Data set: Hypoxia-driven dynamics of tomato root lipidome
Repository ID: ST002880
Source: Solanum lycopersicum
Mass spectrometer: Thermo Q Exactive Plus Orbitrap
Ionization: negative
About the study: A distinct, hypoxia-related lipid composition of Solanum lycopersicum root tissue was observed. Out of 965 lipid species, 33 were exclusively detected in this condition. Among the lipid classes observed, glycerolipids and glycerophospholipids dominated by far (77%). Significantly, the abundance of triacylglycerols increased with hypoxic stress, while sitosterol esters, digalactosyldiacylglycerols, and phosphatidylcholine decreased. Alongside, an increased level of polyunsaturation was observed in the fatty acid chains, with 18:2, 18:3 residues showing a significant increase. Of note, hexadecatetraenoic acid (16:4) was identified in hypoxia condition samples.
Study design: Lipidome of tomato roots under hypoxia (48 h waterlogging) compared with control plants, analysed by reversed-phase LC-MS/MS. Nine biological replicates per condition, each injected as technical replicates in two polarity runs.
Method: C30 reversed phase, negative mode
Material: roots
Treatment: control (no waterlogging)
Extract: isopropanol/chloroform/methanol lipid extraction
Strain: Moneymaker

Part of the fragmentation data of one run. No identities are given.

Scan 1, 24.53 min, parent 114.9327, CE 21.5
114.933 (100)
68.994 (67)
99.924 (59)
70.904 (14)
97.930 (12)
70.900 (7)
71.012 (4)
50.970 (3)

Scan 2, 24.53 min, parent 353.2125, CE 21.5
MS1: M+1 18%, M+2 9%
353.212 (100)
89.126 (2)
172.085 (2)
222.201 (2)

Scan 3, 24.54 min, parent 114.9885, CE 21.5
99.924 (100)
68.994 (68)
97.930 (13)
114.988 (10)
71.012 (5)

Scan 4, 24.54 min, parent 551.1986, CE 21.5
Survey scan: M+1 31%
112.984 (100)
68.994 (11)
93.071 (2)
234.283 (2)
77.044 (2)
50.945 (2)

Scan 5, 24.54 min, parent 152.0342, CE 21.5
152.034 (100)
91.930 (13)
108.044 (11)
78.958 (6)
94.925 (6)
92.928 (5)

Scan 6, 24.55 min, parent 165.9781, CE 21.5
165.978 (100)
76.109 (4)

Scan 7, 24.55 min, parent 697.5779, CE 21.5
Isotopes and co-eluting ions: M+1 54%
697.578 (100)
311.297 (5)
537.531 (5)
663.653 (4)
586.096 (4)
226.904 (4)
572.208 (4)
50.929 (4)
546.905 (4)
66.075 (4)
90.123 (4)

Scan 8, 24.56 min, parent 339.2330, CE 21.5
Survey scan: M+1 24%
339.233 (100)
163.112 (4)

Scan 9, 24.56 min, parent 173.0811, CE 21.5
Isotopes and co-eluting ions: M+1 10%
173.081 (100)
111.080 (55)
129.091 (6)
59.012 (6)
116.927 (5)
129.878 (5)
129.055 (4)
115.919 (4)
127.111 (3)
155.071 (2)
99.924 (2)
145.086 (2)
156.894 (2)
127.074 (2)
65.965 (1)

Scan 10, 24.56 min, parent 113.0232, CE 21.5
68.994 (100)

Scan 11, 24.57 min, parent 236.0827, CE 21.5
178.040 (100)
176.025 (76)
70.095 (39)
174.009 (26)
236.083 (24)
70.099 (23)
203.940 (21)
103.919 (20)
91.930 (19)
204.939 (17)
145.930 (14)
190.928 (13)
107.925 (9)
87.924 (8)
231.892 (7)
217.932 (7)
92.897 (6)

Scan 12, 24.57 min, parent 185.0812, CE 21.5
141.091 (100)
156.894 (85)
185.081 (81)
140.899 (60)
125.096 (29)
123.081 (12)
138.890 (6)
139.888 (6)
59.012 (6)

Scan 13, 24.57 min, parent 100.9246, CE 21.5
100.925 (100)
91.031 (2)

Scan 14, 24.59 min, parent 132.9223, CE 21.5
115.919 (100)
132.922 (17)
100.932 (6)
116.919 (5)

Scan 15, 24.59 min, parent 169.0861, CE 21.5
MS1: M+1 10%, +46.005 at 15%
125.096 (100)
169.086 (50)
125.059 (13)
71.049 (12)
97.065 (7)
123.080 (6)
83.049 (3)
82.900 (3)

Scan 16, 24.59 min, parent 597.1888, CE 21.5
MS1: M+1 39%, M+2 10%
158.975 (100)
115.919 (44)
100.932 (17)
112.985 (12)
169.964 (3)
355.062 (3)
148.954 (3)
374.733 (3)
255.846 (2)
290.875 (2)
52.982 (2)

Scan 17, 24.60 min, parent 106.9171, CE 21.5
106.917 (100)
71.115 (49)
71.110 (35)
71.118 (30)
89.924 (28)
60.554 (19)
96.528 (17)
95.882 (16)

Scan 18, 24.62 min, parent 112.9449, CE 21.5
68.994 (100)

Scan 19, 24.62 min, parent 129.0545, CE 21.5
85.028 (100)
129.055 (33)
101.023 (32)
99.924 (20)

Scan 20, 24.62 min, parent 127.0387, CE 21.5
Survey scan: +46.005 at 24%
83.049 (100)
127.038 (59)
50.906 (30)

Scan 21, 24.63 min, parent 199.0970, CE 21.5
199.096 (100)
156.894 (91)
155.107 (85)
110.942 (35)
166.889 (32)
182.859 (21)
111.080 (16)
155.069 (15)
96.924 (15)
155.892 (12)
83.107 (11)
175.074 (10)

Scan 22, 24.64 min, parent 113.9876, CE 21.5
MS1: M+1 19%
68.994 (100)
69.998 (82)
113.988 (16)
97.930 (7)
59.049 (4)
57.033 (2)

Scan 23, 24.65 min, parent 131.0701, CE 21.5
87.044 (100)
131.070 (69)
113.925 (66)
85.064 (36)
99.924 (34)
60.933 (9)
52.977 (8)

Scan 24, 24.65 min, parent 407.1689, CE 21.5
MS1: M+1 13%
112.984 (100)
68.994 (4)
68.921 (4)
62.077 (4)

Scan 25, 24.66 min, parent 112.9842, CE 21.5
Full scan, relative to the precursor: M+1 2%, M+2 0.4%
68.994 (100)
112.984 (9)

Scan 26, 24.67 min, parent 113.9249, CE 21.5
68.994 (100)
69.998 (88)
113.925 (66)
97.930 (9)
59.049 (6)
70.028 (3)
57.033 (3)

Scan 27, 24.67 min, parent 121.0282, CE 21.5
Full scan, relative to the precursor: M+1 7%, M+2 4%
121.028 (100)
94.028 (6)
52.024 (2)
78.017 (2)

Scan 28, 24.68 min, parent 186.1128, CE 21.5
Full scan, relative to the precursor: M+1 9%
186.113 (100)
125.096 (65)
158.892 (10)
142.897 (9)
141.904 (5)
127.888 (5)
142.094 (3)
139.888 (2)
143.070 (2)
126.099 (2)
96.999 (2)

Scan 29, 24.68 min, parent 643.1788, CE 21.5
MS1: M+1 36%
158.975 (100)
115.919 (51)
100.932 (28)
422.285 (8)
414.224 (8)
342.883 (8)
179.227 (7)

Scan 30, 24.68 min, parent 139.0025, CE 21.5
139.003 (100)
111.007 (62)
96.959 (42)
